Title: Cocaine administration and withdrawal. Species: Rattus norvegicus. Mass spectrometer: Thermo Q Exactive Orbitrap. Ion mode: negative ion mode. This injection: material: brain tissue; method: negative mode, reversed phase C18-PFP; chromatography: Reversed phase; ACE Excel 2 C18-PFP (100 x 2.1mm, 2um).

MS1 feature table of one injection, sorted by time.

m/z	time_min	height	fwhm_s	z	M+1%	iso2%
881.0	0.64	2.0e4	3	-	-	-
904.9	0.64	2.0e4	3	-	-	-
554.9	0.64	1.9e4	2	-	-	-
230.1	0.64	1.9e4	2	-	-	-
646.0	0.64	1.9e4	4	-	-	-
690.8	0.64	1.9e4	2	-	-	-
852.9	0.64	1.8e4	4	-	-	-
569.7	0.64	1.8e4	3	-	-	-
163.0	0.64	1.8e4	4	-	-	-
767.7	0.64	1.8e4	5	-	-	-
984.7	0.64	1.8e4	6	-	-	-
567.1	0.64	1.8e4	3	-	-	-
962.8	0.64	1.7e4	6	-	-	-
706.0	0.64	1.7e4	4	-	-	-
535.0	0.64	1.6e4	4	-	-	-
703.8	0.64	1.5e4	6	-	-	-
709.0	0.64	1.5e4	3	-	-	-
712.8	0.64	1.5e4	3	-	-	-
828.9	0.65	3.7e4	2	-	-	-
457.8	0.65	3.7e4	2	-	-	-
445.7	0.65	3.5e4	3	-	-	-
834.8	0.65	3.4e4	2	1	56	-
284.1	0.65	3.4e4	2	-	-	-
431.9	0.65	3.2e4	3	-	-	-
947.2	0.65	3.2e4	4	-	-	-
711.0	0.65	3.1e4	3	-	-	-
996.7	0.65	3.0e4	3	1	62	-
588.9	0.65	2.9e4	3	-	-	-
673.2	0.65	2.9e4	4	-	-	-
423.0	0.65	2.9e4	4	-	-	-
965.2	0.65	2.9e4	4	-	-	-
652.1	0.65	2.8e4	3	-	-	-
931.1	0.65	2.7e4	4	1	71	-
870.0	0.65	2.6e4	2	1	77	-
383.8	0.65	2.6e4	2	-	-	-
998.8	0.65	2.6e4	3	-	-	-
909.0	0.65	2.6e4	3	1	88	-
589.9	0.65	2.6e4	2	-	-	-
939.8	0.65	2.6e4	4	-	-	-
860.8	0.65	2.5e4	2	1	82	-
818.6	0.65	2.5e4	3	-	-	-
511.0	0.65	2.5e4	3	-	-	-
935.2	0.65	2.5e4	4	-	-	-
636.8	0.65	2.4e4	4	-	-	-
776.0	0.65	2.4e4	4	1	79	-
420.0	0.65	2.4e4	3	-	-	-
484.9	0.65	2.4e4	3	-	-	-
549.9	0.65	2.3e4	3	-	-	-
791.7	0.65	2.3e4	3	-	-	-
481.0	0.65	2.3e4	2	-	-	-
767.0	0.65	2.3e4	4	-	-	-
849.0	0.65	2.3e4	3	-	-	-
766.0	0.65	2.2e4	2	-	-	-
620.1	0.65	2.2e4	2	-	-	-
688.7	0.65	2.2e4	3	-	-	-
704.9	0.65	2.2e4	3	-	-	-
669.1	0.65	2.2e4	2	-	-	-
466.0	0.65	2.1e4	3	-	-	-
753.2	0.65	2.1e4	4	-	-	-
700.1	0.65	2.1e4	3	-	-	-
796.7	0.65	2.1e4	4	-	-	-
362.1	0.65	2.1e4	4	-	-	-
747.9	0.65	2.0e4	5	1	71	-
741.8	0.65	2.0e4	3	-	-	-
409.1	0.65	2.0e4	3	-	-	-
853.9	0.65	1.9e4	3	-	-	-
680.1	0.65	1.9e4	3	-	-	-
987.0	0.65	1.9e4	4	-	-	-
953.9	0.65	1.8e4	4	1	90	-
485.9	0.65	1.8e4	3	-	-	-
538.0	0.65	1.8e4	4	-	-	-
666.7	0.65	1.8e4	3	-	-	-
672.0	0.65	1.8e4	4	-	-	-
754.1	0.65	1.7e4	4	-	-	-
483.0	0.65	1.7e4	4	-	-	-
942.6	0.65	1.7e4	3	-	-	-
816.7	0.65	1.7e4	4	-	-	-
526.1	0.65	1.6e4	5	-	-	-
821.8	0.65	1.6e4	4	-	-	-
840.9	0.65	1.6e4	6	-	-	-
648.9	0.65	1.5e4	3	-	-	-
675.1	0.65	1.5e4	2	-	-	-
950.9	0.65	1.5e4	3	-	-	-
762.9	0.65	1.4e4	2	-	-	-
290.0	0.65	1.4e4	2	-	-	-
969.8	0.65	1.4e4	3	-	-	-
256.0	0.65	1.4e4	3	-	-	-
914.9	0.65	1.2e4	2	-	-	-
521.8	0.66	3.3e4	4	-	-	-
963.9	0.66	2.7e4	4	-	-	-
813.2	0.66	2.7e4	4	-	-	-
583.8	0.66	2.6e4	3	-	-	-
602.6	0.66	2.6e4	3	-	-	-
313.1	0.66	2.5e4	3	-	-	-
439.0	0.66	2.5e4	3	-	-	-
482.6	0.66	2.5e4	3	-	-	-
702.1	0.66	2.4e4	4	-	-	-
474.0	0.66	2.4e4	3	-	-	-
772.8	0.66	2.3e4	3	-	-	-
925.0	0.66	2.3e4	2	-	-	-
596.1	0.66	2.2e4	3	-	-	-
616.8	0.66	2.2e4	2	-	-	-
740.1	0.66	2.2e4	2	-	-	-
989.9	0.66	2.1e4	3	1	81	-
451.9	0.66	2.1e4	5	-	-	-
513.9	0.66	2.1e4	5	-	-	-
521.0	0.66	2.1e4	4	-	-	-
499.4	0.66	2.1e4	2	-	-	-
153.1	0.66	2.0e4	5	-	-	-
586.8	0.66	2.0e4	4	-	-	-
435.1	0.66	2.0e4	6	-	-	-
980.0	0.66	2.0e4	4	-	-	-
418.0	0.66	1.9e4	4	-	-	-
701.3	0.66	1.9e4	4	-	-	-
518.0	0.66	1.8e4	4	-	-	-
679.0	0.66	1.8e4	4	-	-	-
728.8	0.66	1.8e4	4	-	-	-
356.1	0.66	1.8e4	3	-	-	-
445.0	0.66	1.8e4	4	-	-	-
978.8	0.66	1.7e4	3	-	-	-
253.1	0.66	1.7e4	4	-	-	-
807.3	0.66	1.6e4	5	-	-	-
891.0	0.66	1.6e4	5	-	-	-
495.0	0.66	1.5e4	4	-	-	-
570.8	0.66	1.5e4	4	-	-	-
247.0	0.66	1.5e4	4	-	-	-
461.8	0.66	1.5e4	4	-	-	-
879.9	0.66	1.4e4	4	-	-	-
557.0	0.66	1.3e4	3	-	-	-
269.0	0.66	3.9e4	3	-	-	-
130.1	0.66	3.6e4	3	-	-	-
331.0	0.66	3.5e4	4	-	-	-
832.8	0.66	3.1e4	4	-	-	-
324.1	0.66	3.0e4	4	-	-	-
904.2	0.66	2.9e4	2	-	-	-
231.1	0.66	2.9e4	4	-	-	-
390.2	0.66	2.9e4	5	-	-	-
640.2	0.66	2.8e4	4	-	-	-
434.0	0.66	2.8e4	3	-	-	-
275.1	0.66	2.8e4	2	-	-	-
826.5	0.66	2.7e4	3	-	-	-
729.7	0.66	2.7e4	4	-	-	-
626.0	0.66	2.6e4	4	-	-	-
667.7	0.66	2.5e4	4	-	-	-
598.9	0.66	2.4e4	4	-	-	-
631.0	0.66	2.4e4	4	-	-	-
588.0	0.66	2.3e4	4	-	-	-
542.9	0.66	2.2e4	4	-	-	-
255.1	0.66	2.2e4	5	-	-	-
440.0	0.66	2.1e4	4	-	-	-
981.9	0.66	2.1e4	4	-	-	-
788.3	0.66	2.0e4	3	-	-	-
707.8	0.66	2.0e4	8	-	-	-
465.0	0.66	2.0e4	4	-	-	-
626.9	0.66	1.9e4	4	-	-	-
194.2	0.66	1.9e4	3	-	-	-
458.9	0.66	1.9e4	4	-	-	-
203.0	0.66	1.9e4	4	-	-	-
536.9	0.66	1.9e4	3	-	-	-
223.1	0.66	1.8e4	4	-	-	-
370.0	0.66	1.8e4	3	-	-	-
731.4	0.66	1.8e4	3	-	-	-
623.9	0.66	1.7e4	3	-	-	-
533.0	0.66	1.6e4	6	-	-	-
655.8	0.66	1.6e4	4	-	-	-
736.2	0.66	1.6e4	4	-	-	-
659.2	0.66	1.4e4	4	-	-	-
968.1	0.66	1.4e4	4	-	-	-
907.7	0.66	1.3e4	5	-	-	-
105.1	0.67	3.8e4	2	-	-	-
412.1	0.67	3.7e4	3	-	-	-
438.0	0.67	3.6e4	3	-	-	-
410.0	0.67	3.3e4	3	-	-	-
363.1	0.67	3.2e4	5	-	-	-
123.1	0.67	3.1e4	2	-	-	-
364.2	0.67	3.1e4	5	-	-	-
848.1	0.67	2.9e4	4	-	-	-
710.0	0.67	2.8e4	5	-	-	-
433.0	0.67	2.7e4	4	-	-	-
418.9	0.67	2.7e4	4	-	-	-
285.0	0.67	2.7e4	3	-	-	-
771.0	0.67	2.5e4	3	-	-	-
371.4	0.67	2.3e4	3	-	-	-
605.8	0.67	2.3e4	2	-	-	-
613.0	0.67	2.3e4	2	-	-	-
622.8	0.67	2.2e4	2	-	-	-
102.1	0.67	2.1e4	3	-	-	-
987.9	0.67	2.1e4	4	-	-	-
654.0	0.67	2.0e4	4	-	-	-
486.9	0.67	2.0e4	3	-	-	-
697.8	0.67	1.9e4	4	-	-	-
752.1	0.67	1.9e4	4	-	-	-
424.1	0.67	1.8e4	4	-	-	-
961.9	0.67	1.7e4	2	-	-	-
239.0	0.67	1.7e4	2	-	-	-
586.0	0.67	1.7e4	3	-	-	-
447.1	0.67	1.6e4	2	-	-	-
525.6	0.67	1.5e4	4	-	-	-
553.8	0.67	1.1e4	2	-	-	-
443.0	0.68	3.8e4	4	-	-	-
